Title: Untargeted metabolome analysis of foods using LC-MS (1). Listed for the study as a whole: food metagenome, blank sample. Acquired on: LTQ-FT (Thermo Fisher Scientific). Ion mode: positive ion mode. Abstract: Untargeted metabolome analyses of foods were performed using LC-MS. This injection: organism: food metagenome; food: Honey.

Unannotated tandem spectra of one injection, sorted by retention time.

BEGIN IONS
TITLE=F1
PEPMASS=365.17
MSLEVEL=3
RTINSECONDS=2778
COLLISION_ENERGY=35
311.6156 42
347.2235 100
END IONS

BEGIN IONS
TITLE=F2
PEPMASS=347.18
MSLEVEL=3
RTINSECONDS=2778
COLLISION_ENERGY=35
203.1701 75
231.0476 64
329.2603 100
END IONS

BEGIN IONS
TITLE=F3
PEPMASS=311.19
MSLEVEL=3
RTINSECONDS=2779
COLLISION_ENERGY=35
223.3182 20
251.0694 63
275.1559 54
293.2635 100
END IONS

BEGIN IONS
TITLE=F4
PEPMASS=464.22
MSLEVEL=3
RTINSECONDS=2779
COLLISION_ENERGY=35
301.1856 51
302.1716 100
END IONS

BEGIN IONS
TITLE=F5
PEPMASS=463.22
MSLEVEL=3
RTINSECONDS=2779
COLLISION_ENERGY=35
301.1136 100
END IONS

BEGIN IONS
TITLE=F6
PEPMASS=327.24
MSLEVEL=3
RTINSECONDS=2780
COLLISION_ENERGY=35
225.1976 39
267.1760 100
309.3543 4
END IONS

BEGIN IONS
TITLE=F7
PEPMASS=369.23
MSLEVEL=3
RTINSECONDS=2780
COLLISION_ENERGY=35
187.0258 8
210.9586 12
224.9837 16
247.1016 3
283.2038 10
308.9908 18
319.2539 22
341.0483 4
351.3173 100
352.0254 15
END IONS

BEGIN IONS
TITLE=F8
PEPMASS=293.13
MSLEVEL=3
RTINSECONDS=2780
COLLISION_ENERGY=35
108.9505 12
149.1176 6
163.0076 8
183.2584 5
201.2310 8
217.1427 8
219.0782 10
229.2023 12
235.1622 9
237.3901 4
247.0604 55
257.2499 12
265.0998 18
275.0815 100
END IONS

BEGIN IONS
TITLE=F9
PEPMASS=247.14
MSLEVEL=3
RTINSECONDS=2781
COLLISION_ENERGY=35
120.9836 20
141.0970 8
157.1596 17
159.1028 5
160.9194 5
163.0053 27
171.3494 15
177.2977 4
178.1824 10
187.1222 26
205.2121 32
211.1291 29
218.9891 17
229.3572 100
END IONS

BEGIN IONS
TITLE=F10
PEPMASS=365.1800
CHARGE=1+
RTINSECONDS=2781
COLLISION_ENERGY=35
152.8778 3
153.8928 6
171.0137 3
203.1461 11
247.0775 4
274.3076 5
275.2937 14
300.7838 3
311.1464 57
321.1241 5
329.2426 10
330.1829 6
346.9507 100
363.3085 4
END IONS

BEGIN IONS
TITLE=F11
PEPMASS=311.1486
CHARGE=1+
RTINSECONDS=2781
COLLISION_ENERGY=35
108.9237 2
148.9644 3
163.0533 5
185.0570 9
187.1288 2
201.1931 2
217.1325 3
219.1480 3
247.1938 12
265.1479 8
275.1165 9
279.2233 5
293.1136 100
END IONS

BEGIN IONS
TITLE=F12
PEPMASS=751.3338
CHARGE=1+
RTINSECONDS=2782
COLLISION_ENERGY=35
327.2428 55
362.7737 18
384.9652 14
387.0319 52
419.1666 26
458.9140 13
553.3734 27
571.4293 26
588.8377 72
626.4887 9
661.0139 22
691.2372 24
697.7535 19
733.1470 100
END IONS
